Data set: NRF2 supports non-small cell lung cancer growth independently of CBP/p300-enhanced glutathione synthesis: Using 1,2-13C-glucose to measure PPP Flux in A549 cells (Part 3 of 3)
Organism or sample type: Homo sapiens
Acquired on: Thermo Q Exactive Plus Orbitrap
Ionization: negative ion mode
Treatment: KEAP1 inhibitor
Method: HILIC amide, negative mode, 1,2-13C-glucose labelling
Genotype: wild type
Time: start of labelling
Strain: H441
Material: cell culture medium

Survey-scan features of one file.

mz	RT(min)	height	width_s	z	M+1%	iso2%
118.926	3.80	3.6e5	63	-	-	-
141.010	3.80	2.2e5	7	-	-	-
446.100	3.80	7.5e4	3	-	-	-
142.040	3.80	7.2e4	8	-	-	-
141.070	3.80	2.3e5	6	-	-	-
145.050	3.81	8.9e5	4	-	-	-
350.067	3.81	8.4e4	3	-	-	-
117.927	3.81	1.2e6	5	-	-	-
143.990	3.81	2.6e5	14	-	-	-
125.899	3.81	2.4e5	3	-	-	-
249.100	3.81	1.8e5	6	-	-	-
121.040	3.81	9.3e4	6	-	-	-
402.085	3.81	7.5e4	2	-	-	-
116.933	3.82	2.8e5	2	-	-	-
224.877	3.82	8.1e4	13	-	-	-
73.028	3.82	1.0e6	10	-	-	-
135.055	3.82	8.4e4	5	-	-	-
143.020	3.82	3.0e5	27	-	-	-
420.073	3.83	3.0e5	11	-	-	-
425.049	3.83	9.4e4	5	-	-	-
145.050	3.83	1.1e6	4	1	8	-
223.038	3.83	9.6e5	12	1	5	-
416.581	3.83	8.9e4	4	-	-	-
346.260	3.83	8.2e4	31	-	-	-
113.060	3.83	7.6e4	4	-	-	-
216.898	3.84	7.2e4	4	-	-	-
299.056	3.84	4.2e5	5	1	18	-
115.003	3.84	3.0e5	48	-	-	-
201.996	3.84	2.6e5	2	-	-	-
140.961	3.84	2.2e5	4	-	-	-
248.845	3.84	1.8e5	3	-	-	-
99.008	3.85	7.3e5	3	-	-	-
130.991	3.85	2.1e5	5	-	-	-
213.149	3.85	1.4e5	12	-	-	-
95.980	3.85	9.1e4	13	-	-	-
95.979	3.85	7.8e4	3	-	-	-
290.985	3.85	9.8e4	3	-	-	-
363.096	3.85	9.7e4	2	-	-	-
185.045	3.85	8.0e4	15	-	-	-
216.944	3.86	1.5e5	3	-	-	-
